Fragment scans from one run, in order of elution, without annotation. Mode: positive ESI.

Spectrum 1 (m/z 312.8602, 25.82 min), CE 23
182.9025[1000] 299.0627[416] 312.8604[307]

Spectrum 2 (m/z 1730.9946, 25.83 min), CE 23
911.0163[1000] 1445.1614[872] 649.9966[841] 181.2528[759] 237.0923[696] 154.7459[686] 154.6381[665] 218.5947[644]

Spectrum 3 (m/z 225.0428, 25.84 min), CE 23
225.0429[1000] 76.0978[370] 188.0687[369] 214.9939[357]

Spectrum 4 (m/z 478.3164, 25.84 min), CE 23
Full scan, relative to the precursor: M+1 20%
50.9334[1000] 359.7578[896] 57.0211[885] 184.8287[884] 410.0704[875]

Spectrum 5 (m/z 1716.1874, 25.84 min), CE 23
169.2224[1000] 1434.5983[980] 248.6914[976] 1081.3041[929] 898.8497[908] 1697.1854[887] 193.1572[852] 364.0322[841] 448.6540[812] 295.9029[807] 155.1287[799] 1317.9331[781] 551.8272[767] 316.6130[750] 189.3182[743]

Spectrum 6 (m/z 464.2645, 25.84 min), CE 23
359.0368[1000] 332.3374[797] 114.0378[766] 226.9486[757]

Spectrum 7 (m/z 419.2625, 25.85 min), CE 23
58.0522[1000] 237.9687[923] 181.9496[857] 373.3775[842]

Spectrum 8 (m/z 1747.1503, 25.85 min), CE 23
969.1739[1000] 322.0362[936] 287.6962[882] 218.6820[868] 406.9324[867] 660.9351[867] 198.8192[833]

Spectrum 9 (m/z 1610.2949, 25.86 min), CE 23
1363.9463[1000] 206.9862[872] 1589.9673[834] 262.1023[830] 1322.5887[809] 464.8669[796] 166.6331[749] 587.9448[748] 156.9071[733] 349.4842[700] 698.6376[692]

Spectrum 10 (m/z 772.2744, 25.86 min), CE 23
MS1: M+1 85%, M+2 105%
560.8430[1000] 208.1311[883] 220.8767[855] 379.1796[838] 99.8878[812] 160.8077[788] 353.2396[750]

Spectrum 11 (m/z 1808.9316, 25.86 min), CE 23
217.3096[1000] 417.3138[984] 394.6845[963] 880.6583[934] 744.3226[931] 1319.1254[926] 273.1435[839]

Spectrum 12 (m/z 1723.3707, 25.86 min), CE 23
1372.4343[1000] 1444.1132[966] 444.2249[919] 467.2310[906] 642.4304[846] 188.9449[824] 488.0283[792]

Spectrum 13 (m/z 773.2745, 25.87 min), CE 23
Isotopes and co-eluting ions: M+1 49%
580.0653[1000] 501.4955[964] 761.6764[955] 174.0592[952] 348.9750[935]

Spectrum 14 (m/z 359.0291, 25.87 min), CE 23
52.1662[1000] 50.1592[979] 116.7334[869] 102.4616[860] 64.5570[848] 72.3937[840] 53.6908[808]

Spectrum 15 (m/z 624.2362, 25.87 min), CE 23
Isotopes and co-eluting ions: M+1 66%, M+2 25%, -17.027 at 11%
607.8456[1000] 271.8038[934] 161.8505[932] 107.9290[881] 219.8258[880] 425.7357[862] 77.1104[859] 266.2414[832] 364.0069[796]

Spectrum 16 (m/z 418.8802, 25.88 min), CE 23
324.3770[1000] 119.6852[936] 102.4057[898] 52.3604[897] 244.6075[895] 128.3132[871] 59.0731[820] 67.6182[817] 57.0863[798]

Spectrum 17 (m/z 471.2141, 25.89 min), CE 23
471.2165[1000] 348.3664[240] 134.1310[226] 95.0548[225] 114.1128[222] 171.8304[222] 410.0896[218] 287.3057[215] 327.8171[210] 431.3005[207] 103.9229[198]

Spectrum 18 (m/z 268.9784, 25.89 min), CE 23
232.2203[1000] 134.4642[909] 87.5264[836] 109.7386[827] 88.0081[825] 156.4071[783]

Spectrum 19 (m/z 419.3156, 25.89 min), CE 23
202.0658[1000] 80.8685[633] 217.1716[545] 183.7906[544]

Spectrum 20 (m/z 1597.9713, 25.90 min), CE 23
202.0886[1000] 1425.4545[663] 752.6810[656] 1413.0289[627] 1234.9852[584] 864.8701[575] 540.6688[556] 1141.0929[555] 179.5865[553] 320.9416[533] 157.2657[517] 291.5295[514]

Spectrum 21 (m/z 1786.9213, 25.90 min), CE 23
1666.3386[1000] 241.6602[923] 217.7217[869] 616.7439[866] 158.5845[835] 221.1788[809] 262.7775[808] 187.0632[798] 635.8918[797] 496.8583[792] 290.9333[766] 156.1303[728]

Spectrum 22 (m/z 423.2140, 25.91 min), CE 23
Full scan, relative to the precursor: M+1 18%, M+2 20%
423.2142[1000] 76.0099[96] 88.9780[90] 238.9575[80] 343.1681[78] 249.0249[71]

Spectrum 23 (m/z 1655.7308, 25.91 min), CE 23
409.7748[1000] 167.3619[965] 382.0179[829] 524.3154[780] 175.2103[777] 195.8623[770] 485.4758[768] 421.6233[758]

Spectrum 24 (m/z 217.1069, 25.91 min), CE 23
217.1067[1000] 155.0702[339] 69.9372[180] 113.8564[179] 100.0992[164]

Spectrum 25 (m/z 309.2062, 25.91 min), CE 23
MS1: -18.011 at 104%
52.3511[1000] 247.8933[986] 52.7625[956] 187.8280[952] 82.3849[946] 73.3229[883] 193.6414[872]

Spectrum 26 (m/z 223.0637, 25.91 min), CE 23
223.0630[1000] 191.8583[180] 125.8926[178]

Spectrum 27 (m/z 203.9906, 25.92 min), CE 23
203.9909[1000] 55.0542[146] 165.9921[120]

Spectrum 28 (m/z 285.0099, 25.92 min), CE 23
134.8647[1000] 79.0787[894] 88.9973[869] 119.0657[862] 87.0304[855]

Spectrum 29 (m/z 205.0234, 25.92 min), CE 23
205.0236[1000] 88.9783[123] 71.8871[117]

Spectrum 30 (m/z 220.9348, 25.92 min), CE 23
90.9767[1000] 160.9010[601] 95.0926[530] 87.0651[469] 184.2040[451]

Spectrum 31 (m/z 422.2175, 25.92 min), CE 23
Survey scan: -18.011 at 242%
296.7512[1000] 309.6972[901] 294.2509[821] 314.6605[767]

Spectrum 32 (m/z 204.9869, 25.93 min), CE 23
204.9869[1000] 88.9782[198] 137.0275[131]

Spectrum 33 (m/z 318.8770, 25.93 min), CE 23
88.9783[1000] 279.9795[721] 164.0323[650] 131.8277[620] 101.9924[609] 221.7877[600] 284.0281[587]

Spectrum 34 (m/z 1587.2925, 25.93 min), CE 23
997.7801[1000] 1052.2347[886] 411.7248[838] 665.6942[828] 324.8789[827] 209.6078[816] 1063.0272[767]

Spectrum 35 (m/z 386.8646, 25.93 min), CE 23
218.0870[1000] 166.9371[944] 243.2723[916] 132.0772[914] 335.7802[878] 241.8981[876] 333.8119[854]

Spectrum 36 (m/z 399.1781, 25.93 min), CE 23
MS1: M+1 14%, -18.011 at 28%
399.1775[1000] 108.0061[29] 155.1206[28] 224.8033[28]

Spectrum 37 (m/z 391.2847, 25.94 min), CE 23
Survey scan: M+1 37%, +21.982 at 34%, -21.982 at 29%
267.2590[1000] 377.8895[998] 119.0707[962] 74.9591[947] 158.1786[921] 226.8806[894] 87.0553[889] 87.8991[864] 341.8235[841] 136.0485[827] 294.2860[822] 51.0187[787]

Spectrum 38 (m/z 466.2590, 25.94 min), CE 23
110.0019[1000] 70.8849[964] 388.8699[915] 55.9015[902] 164.1296[897] 152.9132[823]

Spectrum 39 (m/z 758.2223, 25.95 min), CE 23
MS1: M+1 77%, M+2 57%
299.0617[1000] 429.0894[662] 503.1073[582] 415.0363[471] 355.0701[396] 281.0515[323] 359.0276[314] 239.0944[264] 221.0846[177] 167.0558[133] 341.0186[118] 225.0429[93] 295.1031[90] 149.0449[86] 369.1232[85] 758.2213[65]

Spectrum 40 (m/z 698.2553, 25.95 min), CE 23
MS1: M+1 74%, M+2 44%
369.1224[1000] 295.1027[914] 221.0851[739] 239.0945[666] 522.0541[501] 272.1201[496] 416.8589[484] 386.2307[440] 358.2353[438] 193.2409[437]

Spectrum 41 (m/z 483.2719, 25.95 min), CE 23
152.8863[1000] 403.9977[939] 161.1513[869] 60.0505[824] 158.1895[796] 114.9578[752]

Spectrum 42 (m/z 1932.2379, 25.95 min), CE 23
1297.3834[1000] 1403.5491[976] 455.1866[926] 1182.4995[919] 1657.6449[894] 313.5999[871] 1413.6649[855] 1427.1101[850] 1430.0375[819] 1397.0862[810] 1718.5836[789] 470.2306[779] 372.9270[740] 206.7744[709] 215.7173[677] 685.0048[674] 221.0542[663] 192.4082[635] 434.5613[635]

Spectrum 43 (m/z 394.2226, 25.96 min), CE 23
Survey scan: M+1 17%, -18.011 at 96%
100.9222[1000] 54.0697[902] 52.7840[811] 58.2056[746] 188.3479[702] 214.7464[698]

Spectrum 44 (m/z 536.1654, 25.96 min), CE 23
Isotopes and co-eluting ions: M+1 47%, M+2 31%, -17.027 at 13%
299.0621[1000] 415.0343[510] 503.1053[445] 281.0510[402] 56.9441[351] 295.0032[325] 183.0543[323] 203.8236[309] 241.9974[287]

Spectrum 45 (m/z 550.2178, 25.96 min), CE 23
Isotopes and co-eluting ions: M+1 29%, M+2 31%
306.1678[1000] 386.3703[951] 220.2676[945] 63.0624[877] 131.8240[851] 138.9608[846] 346.8785[795] 154.8142[794] 142.9656[791] 140.9983[776]

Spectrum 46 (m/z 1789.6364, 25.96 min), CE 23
234.2771[1000] 312.9442[817] 414.9913[791] 195.8840[766] 153.2420[748] 251.8504[741] 258.2871[739] 482.0255[726] 239.3437[700] 288.2355[687]

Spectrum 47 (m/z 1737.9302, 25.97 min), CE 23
644.1451[1000]

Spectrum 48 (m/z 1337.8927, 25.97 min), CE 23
419.9070[1000]

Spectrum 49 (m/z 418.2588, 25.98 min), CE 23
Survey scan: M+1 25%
188.8184[1000] 368.4037[914] 206.9065[867] 129.0236[854]

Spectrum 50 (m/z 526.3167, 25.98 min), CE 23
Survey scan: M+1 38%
199.0457[1000] 389.1483[998] 175.9301[958] 225.1028[875] 62.9353[823] 151.8425[821] 203.0692[741]

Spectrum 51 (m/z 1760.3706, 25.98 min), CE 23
918.0897[1000] 1559.5833[924] 484.0135[848] 1550.5223[835] 349.8011[797] 785.3709[778] 228.9053[701]

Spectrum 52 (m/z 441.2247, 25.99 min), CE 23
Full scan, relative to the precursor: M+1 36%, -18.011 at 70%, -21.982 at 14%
441.2247[1000] 270.8080[44] 104.9778[41] 348.8335[40] 295.3443[38] 130.9204[38] 244.7625[38] 277.0635[36]

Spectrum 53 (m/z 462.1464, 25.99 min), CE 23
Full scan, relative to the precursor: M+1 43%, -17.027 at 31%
294.5344[1000] 62.4820[904] 198.2290[796] 211.6863[740] 63.7201[731] 61.0671[719] 404.3333[692] 68.3776[682] 51.4119[675]

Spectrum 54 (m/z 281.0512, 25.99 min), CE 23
281.0511[1000] 157.9472[511] 211.8398[464] 175.1922[444] 199.1477[436]

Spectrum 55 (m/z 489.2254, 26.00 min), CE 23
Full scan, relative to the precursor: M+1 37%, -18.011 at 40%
489.2257[1000] 427.3468[87] 323.3240[79] 399.9609[78] 390.3097[77] 85.9301[75] 93.8873[65]

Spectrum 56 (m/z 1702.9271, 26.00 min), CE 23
731.3472[1000] 771.2910[923] 519.6921[900] 169.9068[857] 168.0079[841] 610.3693[821] 323.4842[818] 537.8354[773] 347.3990[741]

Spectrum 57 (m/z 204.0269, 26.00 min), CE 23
204.0270[1000] 88.9782[215] 139.8256[153] 107.9438[147]

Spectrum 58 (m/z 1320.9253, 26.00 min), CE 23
1010.4669[1000] 196.8987[962] 268.2755[919] 185.0632[914] 1260.7339[873] 366.4035[758]

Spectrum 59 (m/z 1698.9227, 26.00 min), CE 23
177.5428[1000] 701.6339[958] 297.4408[938] 254.4138[932] 764.9305[901] 161.0099[875]

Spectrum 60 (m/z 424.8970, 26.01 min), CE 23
94.9248[1000] 109.0762[923]

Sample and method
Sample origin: Homo sapiens
MS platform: Thermo Orbitrap Exploris 240
Treatment: HCMV infection (TB40/E-GFP)
Time: 72 hours post infection
Strain: HFF-hTERT fibroblasts
Material: cultured fibroblast cells
Run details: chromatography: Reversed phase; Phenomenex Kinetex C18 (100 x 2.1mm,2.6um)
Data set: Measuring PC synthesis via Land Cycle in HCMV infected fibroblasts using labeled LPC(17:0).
